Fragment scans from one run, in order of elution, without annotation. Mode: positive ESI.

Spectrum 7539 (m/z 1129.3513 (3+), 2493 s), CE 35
{1791.433, 356}
{1790.451, 376}
{1734.551, 350}
{1635.453, 355}
{1408.337, 369}
{1116.088, 338}
{1080.423, 635}
{1023.870, 878}
{988.341, 988}
{932.165, 470}
{931.492, 433}
{875.646, 319}
{826.199, 458}
{825.511, 645}
{797.641, 881}
{796.974, 999}
{754.189, 386}
{753.460, 467}

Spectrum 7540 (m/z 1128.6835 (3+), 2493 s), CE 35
{1791.022, 356}
{1790.005, 284}
{1734.590, 445}
{1733.791, 422}
{1635.407, 441}
{1634.501, 330}
{1408.387, 228}
{1337.185, 551}
{1153.315, 295}
{1115.510, 466}
{1080.346, 787}
{1023.715, 383}
{988.614, 249}
{875.064, 206}
{825.688, 600}
{816.556, 606}
{797.096, 999}
{753.541, 303}

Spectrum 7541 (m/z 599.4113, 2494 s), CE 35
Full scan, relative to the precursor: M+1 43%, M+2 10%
{582.405, 624}
{581.402, 511}
{564.408, 97}
{544.542, 133}
{543.440, 312}
{525.280, 152}
{508.386, 261}
{507.539, 361}
{427.414, 162}
{420.338, 136}
{419.219, 212}
{392.304, 270}
{391.213, 375}
{365.330, 105}
{247.202, 103}
{222.167, 321}
{221.118, 999}
{203.150, 105}

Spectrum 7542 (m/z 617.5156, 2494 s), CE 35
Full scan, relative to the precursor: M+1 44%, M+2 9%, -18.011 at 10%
{599.590, 999}
{598.967, 80}
{581.415, 53}
{561.481, 34}
{547.516, 34}
{543.497, 168}
{533.497, 83}
{525.402, 221}
{519.398, 90}
{507.564, 41}
{505.495, 84}
{491.400, 44}
{359.254, 30}
{339.282, 58}
{337.408, 77}
{335.261, 47}

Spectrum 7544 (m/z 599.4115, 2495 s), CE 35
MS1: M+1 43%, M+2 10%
{582.492, 149}
{581.322, 435}
{563.384, 93}
{543.378, 135}
{508.450, 90}
{507.307, 484}
{427.342, 144}
{419.139, 132}
{392.353, 67}
{391.262, 381}
{373.262, 77}
{365.401, 87}
{299.255, 135}
{247.291, 115}
{222.137, 79}
{221.134, 999}
{203.164, 132}
{181.178, 65}

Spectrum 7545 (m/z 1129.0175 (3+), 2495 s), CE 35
{1791.328, 341}
{1790.196, 320}
{1734.723, 249}
{1733.480, 307}
{1521.163, 214}
{1408.482, 256}
{1337.285, 253}
{1224.271, 250}
{1080.351, 405}
{1023.816, 458}
{988.228, 444}
{932.231, 214}
{875.281, 322}
{826.166, 307}
{825.480, 355}
{797.642, 231}
{797.024, 999}
{753.678, 404}

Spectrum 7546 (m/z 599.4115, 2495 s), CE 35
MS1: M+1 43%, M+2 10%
{582.478, 660}
{581.346, 622}
{563.428, 104}
{544.423, 210}
{543.415, 388}
{526.480, 117}
{525.391, 194}
{508.365, 372}
{507.439, 388}
{428.382, 117}
{427.381, 133}
{420.430, 172}
{419.338, 181}
{392.372, 231}
{391.406, 323}
{299.267, 114}
{222.198, 301}
{221.128, 999}

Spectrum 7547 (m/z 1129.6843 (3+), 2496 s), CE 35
{1792.377, 372}
{1791.297, 353}
{1735.590, 272}
{1734.692, 226}
{1636.471, 261}
{1115.888, 226}
{1080.435, 527}
{1024.218, 497}
{988.366, 667}
{931.760, 445}
{875.297, 289}
{826.167, 503}
{825.514, 409}
{816.824, 264}
{797.744, 999}
{797.005, 875}
{754.196, 321}
{753.443, 348}

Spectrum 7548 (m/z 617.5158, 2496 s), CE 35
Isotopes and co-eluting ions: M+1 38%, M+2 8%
{599.486, 999}
{561.476, 47}
{547.520, 47}
{543.529, 178}
{533.413, 72}
{525.610, 174}
{519.417, 75}
{507.483, 41}
{505.477, 64}
{491.444, 43}
{339.405, 49}
{337.302, 67}
{335.352, 38}

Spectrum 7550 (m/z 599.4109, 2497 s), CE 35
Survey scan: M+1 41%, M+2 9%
{582.401, 212}
{581.375, 570}
{563.447, 100}
{543.407, 219}
{525.466, 103}
{508.379, 115}
{507.370, 504}
{427.320, 139}
{419.335, 210}
{392.374, 92}
{391.278, 461}
{373.330, 82}
{365.429, 83}
{299.240, 168}
{222.222, 120}
{221.129, 999}
{211.170, 81}
{203.176, 123}

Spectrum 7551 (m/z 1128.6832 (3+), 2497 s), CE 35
{1791.520, 283}
{1734.468, 314}
{1733.397, 198}
{1634.487, 221}
{1408.493, 169}
{1224.172, 201}
{1172.390, 200}
{1115.916, 204}
{1080.356, 421}
{1023.849, 488}
{988.709, 306}
{988.085, 310}
{932.167, 204}
{931.565, 197}
{875.215, 295}
{825.746, 514}
{797.217, 999}
{753.792, 418}

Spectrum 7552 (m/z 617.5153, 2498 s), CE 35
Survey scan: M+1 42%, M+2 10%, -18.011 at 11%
{599.455, 999}
{581.398, 51}
{561.603, 38}
{547.581, 37}
{543.532, 135}
{533.369, 51}
{525.454, 196}
{519.480, 92}
{507.585, 50}
{505.453, 67}
{491.416, 42}
{339.336, 49}
{337.259, 60}
{335.269, 47}
{317.391, 31}

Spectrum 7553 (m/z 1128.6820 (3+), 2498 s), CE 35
{1877.402, 275}
{1791.033, 247}
{1790.207, 437}
{1733.295, 341}
{1635.621, 302}
{1634.348, 684}
{1408.521, 410}
{1337.213, 379}
{1328.527, 244}
{1224.189, 274}
{1080.318, 365}
{988.031, 519}
{931.715, 532}
{875.023, 383}
{825.854, 731}
{816.502, 278}
{796.930, 999}
{753.544, 762}

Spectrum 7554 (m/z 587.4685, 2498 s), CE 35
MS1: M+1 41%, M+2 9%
{569.509, 999}
{551.666, 43}
{531.509, 51}
{517.483, 33}
{513.434, 130}
{503.378, 89}
{495.478, 360}
{489.333, 117}
{477.477, 112}
{475.385, 108}
{463.428, 44}
{461.333, 45}
{457.451, 39}
{397.431, 33}
{383.404, 36}
{337.326, 47}
{335.364, 33}
{311.277, 39}

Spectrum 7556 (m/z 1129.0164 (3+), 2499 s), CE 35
{1792.531, 154}
{1791.391, 163}
{1790.375, 155}
{1735.482, 140}
{1634.542, 121}
{1172.499, 187}
{1080.882, 233}
{1080.059, 133}
{1024.286, 304}
{1023.456, 147}
{988.447, 361}
{931.773, 326}
{875.353, 224}
{826.647, 116}
{825.648, 400}
{798.217, 233}
{797.217, 999}
{753.750, 464}

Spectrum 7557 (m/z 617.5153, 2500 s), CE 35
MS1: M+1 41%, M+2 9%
{599.456, 999}
{581.496, 38}
{561.586, 48}
{547.549, 32}
{543.457, 177}
{533.508, 72}
{525.555, 210}
{519.518, 78}
{507.499, 49}
{505.582, 70}
{491.507, 31}
{339.303, 54}
{337.331, 70}
{335.295, 35}

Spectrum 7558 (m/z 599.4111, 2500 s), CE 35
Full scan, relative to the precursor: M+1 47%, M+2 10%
{581.369, 664}
{563.392, 94}
{543.459, 346}
{525.456, 224}
{507.307, 726}
{441.439, 103}
{427.433, 170}
{419.268, 153}
{391.286, 301}
{387.263, 70}
{365.401, 97}
{299.262, 143}
{287.284, 82}
{247.102, 103}
{221.197, 999}
{209.145, 77}
{207.251, 67}
{203.148, 136}

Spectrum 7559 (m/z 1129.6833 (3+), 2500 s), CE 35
{1792.436, 266}
{1791.379, 200}
{1735.593, 201}
{1734.684, 270}
{1636.404, 173}
{1410.361, 184}
{1226.254, 157}
{1172.476, 193}
{1080.892, 246}
{1080.145, 201}
{1023.792, 393}
{988.365, 471}
{931.864, 368}
{875.702, 162}
{875.065, 159}
{825.764, 573}
{797.227, 999}
{753.745, 460}

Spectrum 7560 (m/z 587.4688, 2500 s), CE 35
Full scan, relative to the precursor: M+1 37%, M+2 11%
{569.446, 999}
{551.488, 38}
{531.460, 42}
{517.446, 40}
{513.429, 116}
{503.405, 95}
{495.443, 320}
{489.421, 108}
{477.351, 122}
{475.476, 103}
{463.282, 34}
{461.457, 42}
{449.521, 30}
{397.337, 39}
{337.324, 54}
{311.295, 31}
{309.312, 36}

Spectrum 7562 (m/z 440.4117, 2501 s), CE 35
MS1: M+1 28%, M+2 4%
{384.233, 42}
{340.350, 999}
{300.287, 109}
{284.349, 36}
{283.320, 215}

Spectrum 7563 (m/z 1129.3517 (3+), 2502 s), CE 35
{1791.545, 287}
{1790.433, 420}
{1734.671, 283}
{1733.564, 280}
{1634.574, 286}
{1224.278, 246}
{1172.473, 254}
{1115.986, 235}
{1080.809, 415}
{1023.816, 524}
{988.241, 553}
{932.164, 284}
{931.527, 280}
{875.300, 485}
{825.789, 992}
{797.709, 658}
{797.022, 999}
{753.537, 457}

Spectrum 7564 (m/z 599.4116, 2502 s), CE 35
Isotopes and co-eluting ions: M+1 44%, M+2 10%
{581.415, 748}
{563.479, 105}
{543.573, 362}
{525.418, 219}
{507.279, 999}
{441.254, 106}
{431.344, 112}
{427.342, 145}
{419.444, 123}
{391.299, 477}
{387.342, 85}
{365.268, 88}
{339.348, 90}
{299.328, 207}
{287.287, 117}
{247.252, 102}
{221.118, 960}
{203.208, 92}

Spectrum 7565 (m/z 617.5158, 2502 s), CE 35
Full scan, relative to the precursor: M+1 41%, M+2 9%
{599.559, 999}
{581.347, 32}
{561.408, 54}
{547.501, 49}
{543.584, 152}
{533.478, 81}
{525.444, 179}
{519.466, 75}
{507.569, 43}
{505.397, 77}
{491.382, 50}
{339.344, 58}
{337.317, 58}
{335.338, 43}

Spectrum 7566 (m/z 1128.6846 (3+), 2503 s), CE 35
{1790.803, 151}
{1734.332, 211}
{1733.467, 333}
{1634.523, 150}
{1521.263, 269}
{1293.077, 219}
{1172.703, 237}
{1115.914, 228}
{1080.098, 229}
{1023.945, 300}
{988.162, 378}
{931.812, 420}
{875.078, 160}
{866.121, 152}
{825.891, 328}
{816.775, 219}
{797.121, 999}
{753.816, 388}

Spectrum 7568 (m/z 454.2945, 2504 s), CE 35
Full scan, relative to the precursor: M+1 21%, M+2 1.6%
{437.140, 136}
{436.160, 999}
{393.251, 40}
{314.361, 85}
{313.310, 504}

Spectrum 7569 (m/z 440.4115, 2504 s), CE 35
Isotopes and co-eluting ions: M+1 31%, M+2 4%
{384.290, 46}
{340.346, 999}
{300.358, 106}
{283.321, 210}

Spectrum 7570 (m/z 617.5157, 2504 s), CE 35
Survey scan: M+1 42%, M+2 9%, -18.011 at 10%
{599.471, 999}
{581.613, 35}
{561.453, 46}
{547.506, 31}
{543.440, 163}
{533.414, 71}
{525.552, 213}
{519.521, 84}
{507.518, 40}
{505.451, 57}
{491.347, 48}
{339.338, 47}
{335.285, 36}

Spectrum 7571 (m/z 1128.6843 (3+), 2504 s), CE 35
{1877.802, 231}
{1791.429, 288}
{1790.441, 259}
{1734.495, 271}
{1733.549, 300}
{1521.411, 232}
{1408.364, 295}
{1337.276, 228}
{1172.427, 242}
{1115.859, 280}
{1080.465, 455}
{1023.713, 525}
{988.331, 496}
{931.790, 376}
{875.231, 318}
{825.692, 536}
{797.262, 999}
{753.721, 519}

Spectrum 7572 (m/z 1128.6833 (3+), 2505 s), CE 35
{1792.416, 313}
{1791.553, 241}
{1735.496, 276}
{1734.465, 302}
{1410.405, 227}
{1172.436, 226}
{1080.924, 387}
{1080.060, 233}
{1024.054, 415}
{988.777, 581}
{932.334, 387}
{931.609, 274}
{875.382, 303}
{825.794, 642}
{816.744, 252}
{797.706, 999}
{796.972, 782}
{753.760, 549}

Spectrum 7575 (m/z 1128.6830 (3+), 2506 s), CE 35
{1791.875, 283}
{1790.961, 499}
{1734.562, 331}
{1733.485, 378}
{1408.385, 285}
{1337.301, 280}
{1172.814, 271}
{1080.874, 317}
{1080.205, 367}
{1023.869, 670}
{988.736, 486}
{988.117, 454}
{932.220, 393}
{875.280, 448}
{825.750, 857}
{797.658, 798}
{796.947, 999}
{753.711, 737}

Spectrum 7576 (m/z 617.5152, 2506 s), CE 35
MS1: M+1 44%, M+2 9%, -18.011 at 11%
{599.474, 999}
{581.529, 43}
{561.587, 48}
{547.410, 35}
{543.511, 150}
{533.444, 78}
{525.556, 210}
{519.479, 93}
{507.475, 38}
{505.362, 75}
{491.524, 38}
{337.389, 70}
{335.345, 41}

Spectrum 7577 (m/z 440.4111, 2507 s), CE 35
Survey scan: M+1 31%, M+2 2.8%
{384.347, 52}
{340.391, 999}
{300.340, 86}
{283.345, 204}

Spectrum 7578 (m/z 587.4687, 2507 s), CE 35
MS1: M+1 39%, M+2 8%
{569.425, 999}
{551.557, 41}
{531.534, 49}
{517.401, 46}
{513.525, 114}
{503.490, 80}
{495.407, 291}
{489.490, 122}
{477.520, 106}
{475.368, 94}
{463.354, 46}
{461.452, 42}
{447.440, 37}
{339.347, 30}
{337.353, 48}

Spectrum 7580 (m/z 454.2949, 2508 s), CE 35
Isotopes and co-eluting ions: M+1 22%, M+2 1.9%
{437.245, 102}
{436.131, 999}
{393.251, 30}
{314.315, 84}
{313.301, 510}

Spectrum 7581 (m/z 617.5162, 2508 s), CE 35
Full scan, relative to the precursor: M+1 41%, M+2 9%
{599.470, 999}
{581.457, 46}
{561.470, 52}
{547.408, 32}
{543.463, 152}
{533.442, 82}
{525.601, 175}
{519.386, 83}
{507.566, 50}
{505.464, 73}
{491.459, 49}
{339.308, 51}
{337.303, 60}
{335.354, 34}

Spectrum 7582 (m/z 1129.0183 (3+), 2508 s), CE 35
{1877.798, 150}
{1791.593, 186}
{1790.680, 240}
{1790.045, 174}
{1734.639, 141}
{1733.575, 211}
{1634.213, 190}
{1521.677, 190}
{1408.226, 246}
{1115.920, 189}
{1080.389, 307}
{1023.820, 395}
{988.256, 426}
{931.870, 467}
{875.259, 241}
{825.718, 476}
{797.210, 999}
{753.742, 365}

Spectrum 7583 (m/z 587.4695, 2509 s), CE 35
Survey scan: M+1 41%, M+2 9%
{569.406, 999}
{551.485, 60}
{531.346, 68}
{517.371, 41}
{513.448, 107}
{503.364, 81}
{495.386, 304}
{489.501, 96}
{477.482, 94}
{475.427, 108}
{471.366, 36}
{463.386, 44}
{461.419, 34}
{447.308, 39}
{435.337, 38}
{397.409, 38}
{337.278, 39}
{309.276, 35}

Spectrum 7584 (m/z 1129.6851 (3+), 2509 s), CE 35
{1792.552, 326}
{1791.106, 288}
{1734.667, 280}
{1410.502, 242}
{1409.517, 254}
{1172.646, 315}
{1080.328, 444}
{1023.862, 588}
{988.363, 739}
{931.854, 469}
{875.331, 260}
{826.280, 513}
{825.493, 446}
{816.794, 263}
{797.625, 999}
{796.942, 662}
{754.200, 325}
{753.573, 343}

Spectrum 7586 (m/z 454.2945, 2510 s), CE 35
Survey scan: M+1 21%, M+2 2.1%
{437.155, 116}
{436.186, 999}
{393.252, 32}
{314.353, 69}
{313.348, 565}

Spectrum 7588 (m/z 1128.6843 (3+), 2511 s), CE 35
{1791.434, 431}
{1734.526, 318}
{1733.638, 275}
{1408.378, 290}
{1172.695, 379}
{1116.023, 295}
{1080.816, 505}
{1024.296, 446}
{1023.545, 380}
{988.872, 250}
{988.178, 548}
{932.131, 497}
{875.260, 371}
{825.736, 829}
{797.633, 786}
{796.992, 999}
{754.189, 357}
{753.450, 502}

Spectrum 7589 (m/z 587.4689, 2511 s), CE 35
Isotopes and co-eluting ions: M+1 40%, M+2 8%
{569.438, 999}
{551.353, 48}
{531.522, 66}
{517.429, 52}
{513.573, 125}
{503.455, 87}
{495.413, 334}
{489.430, 117}
{477.449, 124}
{475.426, 91}
{471.316, 31}
{463.480, 45}
{461.456, 44}
{337.345, 45}
{311.345, 30}
{309.233, 37}
{307.353, 31}
{231.263, 30}

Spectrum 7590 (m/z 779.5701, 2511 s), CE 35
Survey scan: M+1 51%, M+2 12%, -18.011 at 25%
{761.337, 505}
{751.201, 36}
{743.415, 237}
{736.257, 39}
{725.298, 99}
{707.804, 64}
{681.852, 42}
{651.346, 33}
{642.572, 40}
{637.342, 34}
{629.792, 88}
{617.598, 999}
{615.654, 59}
{581.073, 32}
{499.361, 105}
{481.241, 123}
{465.469, 30}
{407.250, 93}

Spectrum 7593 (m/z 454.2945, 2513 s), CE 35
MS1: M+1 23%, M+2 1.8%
{436.148, 999}
{393.087, 31}
{313.337, 543}

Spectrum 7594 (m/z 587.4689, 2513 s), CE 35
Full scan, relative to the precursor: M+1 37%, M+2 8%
{569.408, 999}
{551.528, 43}
{531.394, 55}
{517.425, 49}
{513.507, 112}
{503.367, 91}
{495.399, 287}
{489.411, 116}
{477.464, 110}
{475.464, 86}
{463.286, 42}
{461.428, 43}
{445.392, 35}
{397.331, 35}
{357.403, 31}
{337.297, 52}
{309.351, 37}

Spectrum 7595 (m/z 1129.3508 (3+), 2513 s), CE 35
{1791.501, 355}
{1790.671, 295}
{1734.513, 347}
{1733.444, 278}
{1408.425, 270}
{1224.457, 288}
{1172.506, 277}
{1080.854, 384}
{1080.175, 303}
{1023.795, 593}
{988.741, 432}
{988.032, 414}
{931.856, 520}
{875.210, 324}
{825.827, 994}
{797.683, 685}
{797.061, 999}
{753.661, 698}

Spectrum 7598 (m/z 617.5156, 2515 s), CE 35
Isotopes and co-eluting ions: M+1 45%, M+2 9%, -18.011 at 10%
{600.524, 324}
{599.510, 999}
{598.832, 101}
{581.495, 52}
{561.497, 53}
{547.434, 40}
{544.469, 58}
{543.453, 181}
{533.427, 78}
{526.546, 79}
{525.520, 199}
{519.393, 75}
{507.483, 45}
{505.353, 81}
{339.336, 81}
{337.356, 101}
{335.229, 65}
{317.289, 42}

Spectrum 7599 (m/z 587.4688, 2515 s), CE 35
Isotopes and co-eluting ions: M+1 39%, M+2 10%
{569.378, 999}
{551.521, 35}
{531.469, 60}
{517.429, 45}
{513.578, 118}
{503.365, 91}
{495.453, 304}
{489.411, 109}
{477.491, 128}
{475.508, 91}
{463.389, 33}
{435.462, 34}
{407.406, 34}
{397.484, 35}
{383.386, 36}
{339.365, 33}
{337.367, 52}
{309.297, 36}

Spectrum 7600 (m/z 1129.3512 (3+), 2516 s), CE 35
{1791.432, 280}
{1790.570, 341}
{1734.839, 249}
{1733.911, 251}
{1337.287, 265}
{1172.461, 320}
{1115.935, 251}
{1080.649, 414}
{1024.239, 417}
{1023.567, 282}
{988.341, 769}
{932.162, 293}
{931.528, 285}
{826.197, 377}
{825.544, 546}
{797.708, 483}
{797.000, 999}
{753.740, 588}

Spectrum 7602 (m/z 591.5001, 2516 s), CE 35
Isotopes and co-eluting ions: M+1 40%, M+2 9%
{573.384, 999}
{335.278, 493}
{317.362, 157}
{313.363, 655}
{261.240, 173}
{243.281, 51}

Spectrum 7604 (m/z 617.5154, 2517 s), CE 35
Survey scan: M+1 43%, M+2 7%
{600.595, 370}
{599.480, 999}
{598.815, 163}
{581.544, 45}
{561.493, 46}
{544.481, 57}
{543.487, 216}
{533.472, 77}
{526.555, 77}
{525.469, 213}
{520.436, 35}
{519.396, 102}
{507.546, 40}
{505.400, 88}
{491.397, 70}
{337.316, 93}
{335.385, 44}
{261.276, 37}

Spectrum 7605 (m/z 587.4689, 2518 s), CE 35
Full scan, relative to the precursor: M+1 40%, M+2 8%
{569.437, 999}
{551.439, 41}
{531.580, 71}
{517.388, 47}
{513.551, 128}
{503.449, 78}
{495.573, 292}
{489.475, 116}
{477.482, 119}
{475.436, 94}
{463.456, 41}
{461.411, 48}
{449.274, 36}
{447.359, 37}
{397.345, 33}
{337.292, 46}

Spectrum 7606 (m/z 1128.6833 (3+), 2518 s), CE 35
{1791.415, 266}
{1790.559, 246}
{1733.293, 161}
{1635.643, 202}
{1521.388, 190}
{1408.537, 223}
{1337.166, 164}
{1224.263, 229}
{1172.785, 222}
{1080.593, 409}
{1023.837, 393}
{988.079, 312}
{931.783, 433}
{875.205, 285}
{826.140, 213}
{825.480, 299}
{797.212, 999}
{753.706, 304}

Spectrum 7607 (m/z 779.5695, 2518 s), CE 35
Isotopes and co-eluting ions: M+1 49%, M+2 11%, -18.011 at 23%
{762.217, 70}
{761.221, 423}
{743.279, 140}
{725.572, 75}
{617.486, 999}
{599.405, 89}
{559.093, 30}
{481.377, 41}
{407.171, 78}

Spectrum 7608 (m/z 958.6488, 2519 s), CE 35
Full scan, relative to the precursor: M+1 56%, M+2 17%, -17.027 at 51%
{940.605, 116}
{922.616, 83}
{895.907, 41}
{876.901, 77}
{836.532, 43}
{795.858, 95}
{778.190, 74}
{761.617, 60}
{733.316, 44}
{717.339, 47}
{646.259, 61}
{618.045, 78}
{617.442, 999}
{599.476, 337}
{598.860, 43}
{505.345, 68}
{337.251, 75}
{302.168, 42}

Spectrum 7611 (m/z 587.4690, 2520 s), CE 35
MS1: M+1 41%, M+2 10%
{569.390, 999}
{551.443, 35}
{531.469, 57}
{517.442, 50}
{513.528, 133}
{503.474, 83}
{495.397, 322}
{489.533, 110}
{477.443, 110}
{475.376, 80}
{463.428, 39}
{461.396, 37}
{383.355, 34}
{335.297, 31}
{307.286, 32}

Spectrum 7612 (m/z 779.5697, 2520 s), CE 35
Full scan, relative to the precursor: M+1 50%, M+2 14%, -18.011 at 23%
{761.198, 535}
{743.364, 233}
{725.961, 37}
{725.144, 76}
{707.552, 38}
{681.527, 37}
{645.301, 39}
{627.339, 33}
{617.557, 999}
{615.446, 62}
{599.550, 44}
{549.307, 35}
{499.380, 64}
{481.349, 33}
{407.169, 74}
{337.272, 38}

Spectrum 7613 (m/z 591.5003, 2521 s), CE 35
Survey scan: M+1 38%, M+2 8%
{573.389, 999}
{335.354, 506}
{317.279, 146}
{313.271, 663}
{279.176, 31}
{261.312, 195}
{243.268, 61}

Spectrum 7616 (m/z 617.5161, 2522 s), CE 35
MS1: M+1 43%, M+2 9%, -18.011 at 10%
{600.557, 301}
{599.532, 999}
{598.594, 66}
{581.527, 61}
{561.241, 42}
{544.547, 72}
{543.456, 160}
{533.455, 72}
{526.563, 58}
{525.506, 159}
{519.383, 79}
{507.592, 33}
{505.364, 75}
{491.441, 47}
{339.294, 68}
{337.396, 67}
{335.300, 59}
{261.304, 30}

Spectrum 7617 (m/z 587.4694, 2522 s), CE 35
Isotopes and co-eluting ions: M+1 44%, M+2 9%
{569.442, 999}
{551.369, 49}
{531.528, 56}
{517.436, 45}
{513.532, 124}
{503.476, 90}
{495.554, 325}
{494.897, 37}
{489.470, 134}
{477.417, 124}
{475.461, 84}
{463.350, 36}
{461.377, 35}
{447.427, 42}
{415.492, 45}
{383.423, 38}
{337.318, 54}
{309.379, 34}

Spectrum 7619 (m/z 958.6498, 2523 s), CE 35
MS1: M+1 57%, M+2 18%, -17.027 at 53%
{940.541, 131}
{939.631, 103}
{898.660, 134}
{885.002, 147}
{875.630, 102}
{817.656, 113}
{796.692, 78}
{795.784, 98}
{778.403, 89}
{761.541, 93}
{663.657, 75}
{658.681, 100}
{617.546, 999}
{599.463, 207}
{589.706, 65}
{587.736, 154}
{505.092, 105}
{337.239, 114}

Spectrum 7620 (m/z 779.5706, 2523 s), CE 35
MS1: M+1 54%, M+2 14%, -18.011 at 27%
{761.451, 406}
{760.750, 131}
{747.303, 47}
{743.355, 296}
{735.469, 65}
{725.645, 48}
{698.223, 30}
{637.627, 34}
{624.393, 37}
{617.604, 999}
{615.348, 79}
{599.531, 67}
{499.131, 41}
{497.682, 32}
{481.380, 67}
{478.718, 30}
{407.212, 40}
{261.053, 38}

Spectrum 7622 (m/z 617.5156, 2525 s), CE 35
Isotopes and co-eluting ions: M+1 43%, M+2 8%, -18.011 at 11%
{600.585, 278}
{599.434, 999}
{581.467, 44}
{561.633, 34}
{544.609, 38}
{543.475, 168}
{533.447, 79}
{526.516, 57}
{525.431, 190}
{520.503, 32}
{519.342, 93}
{507.592, 44}
{505.326, 69}
{491.384, 42}
{339.277, 73}
{337.334, 71}
{335.334, 53}

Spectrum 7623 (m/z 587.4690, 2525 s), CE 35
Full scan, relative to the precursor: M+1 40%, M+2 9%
{569.414, 999}
{551.587, 41}
{531.685, 30}
{513.379, 176}
{503.455, 103}
{495.478, 314}
{494.790, 37}
{489.464, 127}
{477.397, 131}
{475.386, 102}
{463.438, 49}
{461.372, 43}
{383.336, 40}
{375.441, 34}
{343.290, 30}
{337.322, 59}
{309.335, 41}
{213.224, 36}

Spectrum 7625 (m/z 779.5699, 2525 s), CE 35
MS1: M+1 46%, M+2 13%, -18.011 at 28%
{762.135, 36}
{761.250, 432}
{743.299, 247}
{725.340, 104}
{707.578, 114}
{689.599, 36}
{639.432, 33}
{638.435, 32}
{637.460, 66}
{617.592, 999}
{616.879, 34}
{615.772, 60}
{499.384, 41}
{481.289, 31}
{463.280, 31}
{407.295, 85}
{337.259, 44}
{267.239, 33}

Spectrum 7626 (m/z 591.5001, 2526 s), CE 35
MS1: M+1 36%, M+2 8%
{573.433, 999}
{499.468, 39}
{335.311, 498}
{317.383, 143}
{313.297, 632}
{261.312, 136}

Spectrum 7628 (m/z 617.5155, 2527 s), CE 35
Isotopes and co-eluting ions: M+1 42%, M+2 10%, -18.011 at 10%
{600.505, 358}
{599.514, 999}
{598.772, 98}
{581.620, 48}
{561.368, 64}
{547.562, 55}
{544.530, 56}
{543.463, 190}
{533.448, 94}
{526.571, 86}
{525.411, 218}
{519.463, 81}
{507.570, 46}
{505.361, 68}
{491.478, 48}
{339.310, 75}
{337.390, 103}
{335.402, 56}

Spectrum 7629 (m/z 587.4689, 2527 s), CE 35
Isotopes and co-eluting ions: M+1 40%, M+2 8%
{569.399, 999}
{551.604, 54}
{531.545, 61}
{517.442, 56}
{513.443, 145}
{503.465, 96}
{495.503, 356}
{489.529, 123}
{477.412, 145}
{475.466, 100}
{463.313, 37}
{461.453, 37}
{445.344, 31}
{383.307, 35}
{337.391, 37}
{311.365, 30}
{307.251, 37}
{231.206, 37}

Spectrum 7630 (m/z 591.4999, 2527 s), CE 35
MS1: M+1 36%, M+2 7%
{573.413, 999}
{499.383, 33}
{335.319, 508}
{317.334, 153}
{261.218, 179}

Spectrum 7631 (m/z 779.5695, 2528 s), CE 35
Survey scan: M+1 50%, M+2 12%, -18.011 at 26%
{761.248, 476}
{743.517, 217}
{725.448, 157}
{721.920, 52}
{719.501, 79}
{707.446, 41}
{695.338, 41}
{617.538, 999}
{554.526, 33}
{481.205, 66}
{425.137, 32}
{407.151, 65}
{337.393, 43}
{261.212, 32}

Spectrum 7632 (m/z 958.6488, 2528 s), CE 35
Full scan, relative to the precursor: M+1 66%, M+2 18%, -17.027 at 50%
{940.520, 290}
{926.082, 66}
{914.704, 73}
{896.454, 78}
{876.691, 67}
{817.381, 88}
{761.245, 111}
{743.984, 63}
{733.401, 75}
{680.233, 61}
{661.723, 64}
{630.596, 126}
{617.492, 999}
{599.460, 296}
{588.662, 111}
{570.418, 53}
{487.222, 75}
{391.437, 73}

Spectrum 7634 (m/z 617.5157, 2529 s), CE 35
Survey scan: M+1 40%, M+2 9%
{600.576, 275}
{599.486, 999}
{581.426, 33}
{561.534, 30}
{547.411, 35}
{544.477, 43}
{543.511, 150}
{533.419, 60}
{526.538, 49}
{525.516, 191}
{519.448, 71}
{507.519, 44}
{505.367, 60}
{339.373, 63}
{337.347, 66}
{335.374, 59}
{263.219, 36}

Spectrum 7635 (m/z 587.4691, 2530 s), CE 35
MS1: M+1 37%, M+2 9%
{569.434, 999}
{551.395, 48}
{531.437, 64}
{517.498, 53}
{513.464, 138}
{503.473, 86}
{495.423, 322}
{489.410, 108}
{477.404, 108}
{475.458, 92}
{471.428, 38}
{463.369, 35}
{461.468, 47}
{457.506, 33}
{415.416, 31}
{397.275, 37}
{337.362, 49}

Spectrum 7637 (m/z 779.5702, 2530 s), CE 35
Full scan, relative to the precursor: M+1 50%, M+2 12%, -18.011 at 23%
{770.466, 36}
{761.298, 630}
{760.583, 54}
{743.537, 179}
{725.477, 60}
{718.625, 38}
{638.710, 54}
{637.784, 55}
{619.421, 34}
{617.568, 999}
{547.341, 32}
{499.309, 39}
{481.422, 72}
{435.449, 34}
{425.344, 52}
{407.148, 57}
{337.400, 36}

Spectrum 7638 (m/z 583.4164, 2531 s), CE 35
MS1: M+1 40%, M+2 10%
{565.465, 219}
{491.286, 999}
{477.456, 54}
{425.302, 89}
{399.283, 36}
{385.395, 40}
{377.320, 41}
{375.384, 31}
{221.098, 122}

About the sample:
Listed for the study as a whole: Physcomitrium patens, blank sample
Instrument: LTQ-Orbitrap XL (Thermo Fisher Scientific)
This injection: tissue: gametophore; strain: Gransden; treatment: 34S treatment; organism: Physcomitrium patens
Project: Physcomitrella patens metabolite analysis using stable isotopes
